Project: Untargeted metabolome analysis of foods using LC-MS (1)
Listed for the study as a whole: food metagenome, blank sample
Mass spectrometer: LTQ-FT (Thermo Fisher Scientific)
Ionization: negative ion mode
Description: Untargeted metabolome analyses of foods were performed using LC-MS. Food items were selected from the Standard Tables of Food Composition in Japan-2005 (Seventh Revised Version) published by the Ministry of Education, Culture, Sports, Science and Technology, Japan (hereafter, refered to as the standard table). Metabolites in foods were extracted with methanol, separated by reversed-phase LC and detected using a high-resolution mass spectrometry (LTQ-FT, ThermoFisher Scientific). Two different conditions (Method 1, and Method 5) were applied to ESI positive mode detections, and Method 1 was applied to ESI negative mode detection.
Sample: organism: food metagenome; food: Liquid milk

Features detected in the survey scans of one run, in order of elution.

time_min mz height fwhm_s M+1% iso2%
47.22 1404.009 7.5e3 19 - -
47.22 1484.344 6.9e3 31 - -
47.22 1437.932 6.6e3 19 - -
47.22 1474.059 6.6e3 17 - -
47.22 450.221 6.2e3 14 - -
47.22 690.446 6.0e3 14 - -
47.22 963.524 6.0e3 52 - -
47.22 489.201 5.9e3 24 - -
47.22 1384.801 4.4e3 14 - -
47.26 560.318 2.4e4 48 - -
47.26 1385.532 2.3e4 22 - -
47.26 1124.101 2.2e4 48 - -
47.26 673.216 2.2e4 48 - -
47.26 481.131 2.0e4 29 - -
47.26 610.562 2.0e4 50 - -
47.26 552.426 2.0e4 36 - -
47.26 847.060 1.9e4 45 - -
47.26 839.157 1.8e4 29 - -
47.26 1127.625 1.8e4 48 - -
47.26 394.589 1.6e4 36 - -
47.26 518.460 1.6e4 50 - -
47.26 846.064 1.6e4 52 - -
47.26 1343.864 1.6e4 14 - -
47.26 483.719 1.5e4 52 - -
47.26 394.595 1.5e4 17 - -
47.26 1441.111 1.5e4 17 - -
47.26 1125.861 1.4e4 48 - -
47.26 561.630 1.3e4 29 - -
47.26 424.951 1.3e4 12 - -
47.26 845.070 1.3e4 29 - -
47.26 520.712 1.3e4 48 - -
47.26 1437.868 1.2e4 17 - -
47.26 479.848 1.2e4 50 - -
47.26 519.583 1.2e4 19 64 -
47.26 1386.667 1.1e4 24 - -
47.26 460.358 1.1e4 21 - -
47.26 480.489 1.1e4 52 - -
47.26 450.503 1.1e4 52 - -
47.26 481.776 1.1e4 29 - -
47.26 840.136 1.0e4 52 - -
47.26 480.168 1.0e4 29 - -
47.26 611.601 9.1e3 22 - -
47.26 750.982 9.0e3 24 - -
47.26 517.590 8.6e3 22 - -
47.26 749.417 8.4e3 45 - -
47.26 1129.396 7.6e3 50 - -
47.26 564.273 7.2e3 50 - -
47.26 1358.586 7.1e3 14 - -
47.26 480.810 7.0e3 48 - -
47.26 565.604 6.7e3 50 - -
47.26 516.228 6.7e3 50 - -
47.26 448.537 6.5e3 45 - -
47.26 450.785 6.5e3 52 - -
47.26 957.114 6.4e3 52 - -
47.26 327.688 6.0e3 14 - -
47.26 424.924 5.9e3 17 - -
47.26 844.079 5.8e3 33 - -
47.26 368.282 5.5e3 50 - -
47.29 789.165 2.3e4 14 - -
47.29 1380.989 2.3e4 12 - -
47.29 675.745 2.2e4 50 - -
47.29 1385.467 2.0e4 19 - -
47.29 1385.803 1.9e4 10 - -
47.29 1443.997 1.8e4 14 - -
47.29 1385.334 1.7e4 26 - -
47.29 424.940 1.7e4 29 - -
47.29 1474.635 1.6e4 10 - -
47.29 559.447 1.4e4 48 - -
47.29 1382.738 1.4e4 14 - -
47.29 1104.802 1.3e4 36 - -
47.29 483.070 1.3e4 26 - -
47.29 1385.267 1.3e4 31 - -
47.29 460.350 1.2e4 7 - -
47.29 751.766 1.2e4 29 - -
47.29 1382.130 1.1e4 14 183 -
47.29 562.509 1.1e4 24 - -
47.29 1379.666 1.1e4 19 - -
47.29 502.207 1.0e4 43 - -
47.29 519.959 9.9e3 26 - -
47.29 564.716 9.1e3 48 - -
47.29 745.534 8.9e3 38 - -
47.29 520.335 8.5e3 50 - -
47.29 1379.066 8.2e3 24 240 -
47.29 1474.278 7.9e3 24 - -
47.29 559.882 7.8e3 50 - -
47.29 1118.857 7.5e3 55 - -
47.29 842.104 7.3e3 26 - -
47.29 527.070 6.9e3 24 - -
47.29 1471.708 6.7e3 14 - -
47.29 327.683 4.6e3 21 - -
47.33 424.956 2.3e4 19 - -
47.33 1382.400 2.2e4 14 - -
47.33 394.602 2.0e4 12 - -
47.33 1382.330 2.0e4 14 - -
47.33 613.687 1.7e4 29 - -
47.33 1376.131 1.6e4 19 - -
47.33 1122.348 1.5e4 52 - -
47.33 1379.332 1.2e4 17 - -
47.33 1385.733 1.2e4 12 - -
47.33 613.831 9.0e3 17 - -
47.33 1477.706 7.5e3 14 - -
47.33 127.330 4.8e3 36 - -
47.38 1385.670 1.8e4 14 - -
47.38 1480.928 1.4e4 12 - -
47.38 1379.602 1.3e4 12 - -
47.38 1440.802 1.1e4 14 - -
47.38 1382.270 1.1e4 19 243 -
47.38 1464.358 8.3e3 24 - -
47.38 449.939 7.7e3 50 - -
47.42 1385.404 1.7e4 14 - -
47.42 1477.852 8.9e3 24 - -
47.42 1382.865 8.9e3 19 - -
47.42 1474.770 8.4e3 17 - -
47.42 1353.466 8.3e3 21 - -
47.45 1377.055 6.9e3 21 - -
47.49 789.149 1.6e4 12 - -
47.57 1438.247 9.0e3 31 - -
47.61 960.462 1.1e4 14 59 -
47.61 1382.673 9.5e3 12 - -
47.61 1438.184 8.7e3 31 - -
47.61 1353.704 8.5e3 26 - -
47.61 752.554 4.4e3 17 - -
47.65 1435.495 7.7e3 12 - -
47.65 1353.819 6.0e3 24 - -
47.65 1438.500 5.7e3 24 - -
47.65 1353.760 5.1e3 24 - -
47.65 1353.637 3.3e3 14 - -
47.69 1441.122 1.2e4 19 - -
47.69 611.600 6.3e3 21 - -
47.69 520.964 5.7e3 33 - -
47.69 516.722 4.8e3 27 - -
47.69 448.257 4.7e3 19 - -
47.73 789.143 2.0e4 12 - -
47.73 394.579 1.4e4 12 - -
47.73 1441.372 1.1e4 19 - -
47.73 460.341 1.0e4 31 - -
47.73 1429.616 7.6e3 10 - -
47.73 1435.552 6.7e3 17 - -
47.73 1435.307 6.6e3 24 - -
47.73 1440.925 6.0e3 29 - -
47.73 1437.809 5.7e3 17 226 -
47.73 1438.565 5.0e3 24 - -
47.73 1353.285 4.7e3 19 - -
47.73 1351.437 4.3e3 19 - -
47.73 1353.928 4.0e3 19 - -
47.77 1356.531 6.5e3 26 - -
47.81 552.408 1.8e4 14 - -
47.81 424.932 1.3e4 14 - -
47.81 502.196 9.7e3 12 - -
47.81 460.348 9.6e3 17 - -
47.81 920.665 9.2e3 31 - -
47.81 1438.686 7.6e3 14 - -
47.81 368.277 6.1e3 19 - -
47.81 1154.564 5.9e3 10 - -
47.81 1438.746 5.0e3 19 - -
47.81 1423.865 4.9e3 22 - -
47.85 1438.368 9.3e3 19 - -
47.85 1356.412 6.2e3 27 - -
47.85 1353.583 6.1e3 27 - -
47.85 1438.440 5.1e3 10 - -
47.85 1438.264 4.0e3 17 - -
47.85 1441.244 3.7e3 28 - -
47.89 519.710 4.0e3 30 - -
47.89 518.959 3.5e3 23 - -
47.89 676.594 1.8e3 18 - -
47.93 394.603 6.4e3 23 - -
47.93 920.705 5.1e3 13 - -
47.93 1438.115 5.0e3 15 - -
47.93 1435.677 5.0e3 10 - -
47.93 520.461 4.3e3 28 - -
47.93 1356.647 3.2e3 18 - -
47.93 837.202 2.3e3 18 - -
47.93 953.467 2.2e3 16 - -
47.97 1104.836 4.9e3 18 - -
47.97 424.946 3.8e3 10 - -
47.97 1435.744 2.4e3 13 - -
47.97 518.211 1.8e3 16 - -
48.02 973.510 5.5e3 11 - -
48.02 996.012 3.2e3 8 107 -
48.06 690.518 8.0e3 20 - -
48.06 613.799 7.6e3 23 - -
48.06 1052.500 5.6e3 13 59 -
48.06 552.420 5.1e3 16 - -
48.06 394.589 3.8e3 13 - -
48.06 939.501 3.0e3 16 - -
48.06 920.682 2.9e3 36 - -
48.06 1080.013 2.5e3 13 - -
48.11 690.529 7.9e3 19 - -
48.11 394.594 4.1e3 16 - -
48.11 1437.364 3.1e3 21 - -
48.11 502.208 2.9e3 26 - -
48.11 962.000 2.7e3 19 97 -
48.15 424.960 1.8e3 16 - -
48.20 789.200 2.0e3 24 - -
48.24 1088.511 2.1e3 22 129 -
48.33 690.520 5.8e3 11 - -
48.43 613.772 3.1e3 12 - -
48.43 690.490 3.1e3 15 - -
48.43 552.398 2.1e3 15 - -
48.64 1351.312 3.8e3 14 265 -
